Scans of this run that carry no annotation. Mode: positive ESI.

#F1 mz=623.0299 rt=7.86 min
peak_mz | Relative intensity
540.0015 | 100
623.0309 | 97
477.9868 | 46
558.0218 | 27
475.9964 | 26
393.9645 | 22
455.9837 | 18
331.9513 | 17
351.9597 | 12
287.9425 | 12
541.0099 | 11
539.8997 | 10
413.9706 | 9
333.9458 | 8
457.9822 | 8
373.9686 | 7
415.9651 | 7
478.9914 | 6

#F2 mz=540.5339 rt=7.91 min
peak_mz | Relative intensity
256.2651 | 100
311.2962 | 86
283.2623 | 69
540.5383 | 62
284.2949 | 55
312.2991 | 41
200.9507 | 21
257.2715 | 20
285.2963 | 13
134.9982 | 9
311.2350 | 6
274.2121 | 6
302.3073 | 6
312.2471 | 6
184.0699 | 6
274.2677 | 5
284.2073 | 4
199.1478 | 4

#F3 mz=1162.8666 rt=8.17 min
peak_mz | Relative intensity
782.5693 | 100
184.0708 | 94
783.5731 | 39
723.4996 | 21
782.4916 | 20
760.5814 | 17
784.5381 | 13
599.5078 | 13
780.5331 | 12
761.5953 | 12
745.4896 | 12
146.9789 | 11
724.4901 | 11
784.5967 | 10
577.5226 | 10
185.0740 | 10
782.4058 | 9
781.5814 | 9

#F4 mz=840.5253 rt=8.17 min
peak_mz | Relative intensity
184.0732 | 100
146.9794 | 22
782.5675 | 19
600.5093 | 9
599.4998 | 7
226.9490 | 6
186.0737 | 6
782.4666 | 6
783.5737 | 6
723.4775 | 6
184.0317 | 6
577.5152 | 5
451.3318 | 5
780.5508 | 5
723.4216 | 5
185.0777 | 5
724.5061 | 4
654.6099 | 4

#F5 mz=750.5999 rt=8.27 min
peak_mz | Relative intensity
413.2633 | 100
414.2674 | 32
301.1405 | 16
413.1653 | 3
189.0111 | 3
415.2668 | 3

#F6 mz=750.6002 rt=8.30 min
peak_mz | Relative intensity
413.2646 | 100
414.2692 | 26
301.1405 | 13
184.0744 | 7
415.2724 | 5
302.1408 | 3
146.9804 | 3
171.0067 | 2
360.3225 | 2

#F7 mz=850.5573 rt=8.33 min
peak_mz | Relative intensity
146.9817 | 100
782.5637 | 83
723.4911 | 53
599.5075 | 52
783.5696 | 49
724.4949 | 35
780.5555 | 30
599.4494 | 25
184.0681 | 17
600.5135 | 17
577.5186 | 16
601.5060 | 16
781.5427 | 15
597.4677 | 15
783.4291 | 14
598.4792 | 14
721.4949 | 13
722.4874 | 13

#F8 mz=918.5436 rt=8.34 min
peak_mz | Relative intensity
782.5684 | 100
146.9816 | 49
599.4945 | 41
780.5533 | 33
783.5599 | 33
723.4824 | 31
781.5664 | 27
600.5121 | 27
577.5214 | 26
780.5079 | 19
724.4929 | 19
597.4810 | 19
784.5737 | 17
721.4756 | 13
578.5162 | 12
600.4678 | 10
724.4444 | 9
259.1682 | 9

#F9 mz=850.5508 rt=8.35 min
peak_mz | Relative intensity
146.9792 | 100
782.5684 | 74
723.4830 | 51
783.5647 | 43
599.4936 | 28
577.5137 | 23
724.4977 | 20
780.5385 | 20
600.5090 | 19
597.4836 | 19
784.5748 | 15
781.5490 | 14
721.4826 | 12
578.5318 | 9
467.2610 | 8
722.4735 | 7
784.5052 | 7
378.9086 | 7

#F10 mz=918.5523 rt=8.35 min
peak_mz | Relative intensity
146.9792 | 100
782.5618 | 84
783.5746 | 45
723.4848 | 33
599.4985 | 32
259.1697 | 32
780.5558 | 28
781.5507 | 25
724.4916 | 22
780.5178 | 21
577.5138 | 20
783.5215 | 18
597.4859 | 16
600.5118 | 15
725.4838 | 13
575.4902 | 13
722.4813 | 11
784.5833 | 11

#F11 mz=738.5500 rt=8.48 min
peak_mz | Relative intensity
738.5491 | 100
184.0715 | 33
413.2734 | 5
226.9501 | 5
200.9560 | 5
185.0680 | 4
174.9515 | 3
203.0473 | 3
558.5023 | 3
735.6006 | 2
484.3269 | 2
120.9893 | 2
586.3519 | 2
223.1141 | 2
260.1169 | 2
736.5140 | 2
332.8831 | 2
379.2790 | 2

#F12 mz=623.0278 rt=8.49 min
peak_mz | Relative intensity
623.0309 | 100
540.0101 | 78
477.9918 | 40
393.9658 | 25
558.0118 | 25
455.9872 | 22
476.0009 | 21
331.9490 | 19
415.9642 | 17
351.9580 | 16
541.0054 | 14
477.9434 | 14
413.9730 | 12
287.9382 | 11
353.9653 | 11
457.9754 | 11
373.9621 | 10
125.9892 | 10

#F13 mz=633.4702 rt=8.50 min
peak_mz | Relative intensity
633.4703 | 100
226.9458 | 14
252.8757 | 10
631.4831 | 9
264.2729 | 8
631.4429 | 6
158.9594 | 6
227.9094 | 5
413.2612 | 5
519.3867 | 5
263.1655 | 5
359.8839 | 5
565.4877 | 4
171.0651 | 4
282.2728 | 4
127.0313 | 4

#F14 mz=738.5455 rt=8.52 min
peak_mz | Relative intensity
738.5514 | 100
184.0751 | 39
185.0755 | 12
200.9624 | 8
350.2442 | 8
147.1339 | 8
365.1451 | 8
403.3540 | 7
226.9523 | 7
413.2550 | 7
336.9347 | 6
349.2564 | 6
600.4987 | 6
146.9747 | 5
270.9852 | 5

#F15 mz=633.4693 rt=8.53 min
peak_mz | Relative intensity
633.4658 | 100
226.9525 | 17
158.9551 | 9
572.4036 | 9
631.5082 | 7
572.4993 | 7
184.0796 | 6
407.2329 | 6
572.4532 | 6
282.2761 | 6
254.9255 | 5
421.3720 | 5
294.8571 | 5
264.2678 | 5
158.9329 | 5

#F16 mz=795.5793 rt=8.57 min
peak_mz | Relative intensity
184.0738 | 100
793.5923 | 53
146.9800 | 41
782.5610 | 33
780.5546 | 15
783.5617 | 14
749.5159 | 14
724.4987 | 11
781.5601 | 11
786.5946 | 11
723.5013 | 11
750.4987 | 10
625.5060 | 10
599.5151 | 9
721.4807 | 9
603.5311 | 6
784.5737 | 6
597.4862 | 6

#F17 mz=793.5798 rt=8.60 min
peak_mz | Relative intensity
184.0737 | 100
146.9810 | 64
793.5800 | 47
625.5105 | 22
599.5023 | 18
782.5729 | 16
749.5092 | 13
603.5214 | 11
185.0777 | 11
577.5189 | 10
750.5014 | 10
184.0358 | 10
721.4860 | 10
164.9930 | 9
626.5145 | 9
623.4908 | 9
723.4831 | 8
425.2390 | 7

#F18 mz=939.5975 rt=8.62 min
peak_mz | Relative intensity
939.5994 | 100
808.5782 | 3
937.5958 | 2
749.5184 | 2
661.4030 | 1
146.9842 | 1
625.4647 | 1
782.5746 | 1
623.5016 | 1
723.4884 | 1
724.4932 | 1
937.5014 | 1
415.1813 | 1
780.5517 | 1
809.5901 | 1
804.5541 | 1
472.2375 | 1
603.5270 | 1

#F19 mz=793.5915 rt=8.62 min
peak_mz | Relative intensity
184.0737 | 100
146.9807 | 64
793.5864 | 61
625.5168 | 21
782.5717 | 17
749.5029 | 16
721.5010 | 13
603.5323 | 13
599.4989 | 12
626.5330 | 11
186.0741 | 11
597.4937 | 10
577.5150 | 9
723.4899 | 9
146.9517 | 9
597.4719 | 9
185.0769 | 8
780.5248 | 8

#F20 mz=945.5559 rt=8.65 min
peak_mz | Relative intensity
808.5870 | 100
809.5856 | 67
146.9812 | 52
625.5186 | 49
749.5084 | 43
750.5138 | 22
941.6097 | 21
626.5255 | 21
941.5634 | 16
810.5944 | 14
782.5601 | 13
603.5327 | 13
780.5346 | 12
721.4886 | 11
942.6266 | 11
751.5374 | 10
200.9514 | 10
226.9508 | 10

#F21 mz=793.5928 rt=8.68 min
peak_mz | Relative intensity
184.0716 | 100
782.5627 | 72
146.9799 | 68
793.5901 | 44
780.5552 | 43
749.5077 | 42
783.5804 | 29
723.4960 | 27
186.0793 | 27
577.5187 | 22
185.0721 | 20
626.5211 | 19
625.5131 | 19
597.4631 | 18
781.5436 | 14
750.5267 | 14
599.4845 | 13
722.4756 | 12

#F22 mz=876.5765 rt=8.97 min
peak_mz | Relative intensity
808.5784 | 100
146.9792 | 55
749.5111 | 52
625.5244 | 43
809.5948 | 38
626.5239 | 34
200.9523 | 30
750.5176 | 24
808.4894 | 21
603.5188 | 14
749.4321 | 13
226.9541 | 12
811.5776 | 11
164.9937 | 11
604.5488 | 11
270.9687 | 11
810.5848 | 10
216.9176 | 10

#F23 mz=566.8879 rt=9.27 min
peak_mz | Relative intensity
226.9500 | 100
158.9674 | 43
284.2906 | 13
296.9008 | 11
135.0040 | 10
227.9661 | 9
283.2596 | 8
312.3253 | 8
499.3701 | 7
294.8617 | 7
497.3795 | 6
316.1584 | 6
564.3321 | 6

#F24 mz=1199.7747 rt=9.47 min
peak_mz | Relative intensity
1199.7809 | 100
1197.7751 | 8
1197.7275 | 5
226.9438 | 2
808.5848 | 2
782.5479 | 2
1197.5721 | 1
447.8989 | 1
619.2841 | 1
733.4154 | 1
242.9163 | 1
379.8646 | 1
363.9145 | 1
809.5907 | 1
1197.4084 | 1
729.2690 | 1
1196.8588 | 1

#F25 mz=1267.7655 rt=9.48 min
peak_mz | Relative intensity
1199.7866 | 100
1200.7865 | 88
1201.7902 | 45
1200.6415 | 17
1199.6467 | 14
1199.5625 | 9
1202.7404 | 6
1199.4468 | 5
1202.7996 | 5
158.9512 | 4

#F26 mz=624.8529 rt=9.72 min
peak_mz | Relative intensity
622.0221 | 100
623.0302 | 29
226.9543 | 23
216.9237 | 23
158.9607 | 21
621.9036 | 17
311.2963 | 14
540.0054 | 13
218.9217 | 12
200.9555 | 12
226.9216 | 10
475.9824 | 8
621.4969 | 7
455.9890 | 7
555.4565 | 7
135.0022 | 7
352.9030 | 6
176.0321 | 6

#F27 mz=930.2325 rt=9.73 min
peak_mz | Relative intensity
930.2255 | 100
226.9374 | 27
284.9069 | 14
420.8809 | 12
216.9269 | 12
270.9793 | 11
135.0055 | 10
430.9119 | 10
808.5691 | 9
357.0702 | 9
200.9529 | 9
301.0138 | 9
354.8982 | 8
866.6345 | 8
218.9255 | 7
464.8470 | 7
226.9087 | 7
326.9052 | 6

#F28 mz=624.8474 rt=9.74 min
peak_mz | Relative intensity
622.0294 | 100
226.9527 | 35
216.9225 | 21
621.9557 | 16
623.0460 | 15
539.9988 | 11
200.9532 | 10
158.9654 | 9
622.5040 | 7
477.9810 | 7
340.3515 | 6
218.9140 | 6
311.2847 | 5
415.9661 | 5
254.1358 | 5
226.9175 | 4
413.9845 | 4
622.4361 | 4

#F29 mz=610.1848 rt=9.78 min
peak_mz | Relative intensity
355.0685 | 100
239.0936 | 70
299.0621 | 65
200.9561 | 55
167.0548 | 52
285.0067 | 50
418.9915 | 29
135.0042 | 27
356.0652 | 26
300.0570 | 23
357.0645 | 22
286.0085 | 22
240.0959 | 20
303.0172 | 16
373.0790 | 15
281.0539 | 10
344.9775 | 10
270.9743 | 10

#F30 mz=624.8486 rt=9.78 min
peak_mz | Relative intensity
622.0327 | 100
226.9530 | 52
623.0360 | 30
540.0153 | 25
158.9637 | 19
216.9207 | 17
622.9933 | 15
200.9508 | 12
255.1225 | 12
255.1046 | 10
218.9195 | 10
477.9829 | 9
413.9819 | 8
373.9674 | 8
455.9826 | 8
311.2956 | 8
475.9835 | 7
352.9005 | 7

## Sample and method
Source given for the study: animalia
Instrument: maXis
Preparation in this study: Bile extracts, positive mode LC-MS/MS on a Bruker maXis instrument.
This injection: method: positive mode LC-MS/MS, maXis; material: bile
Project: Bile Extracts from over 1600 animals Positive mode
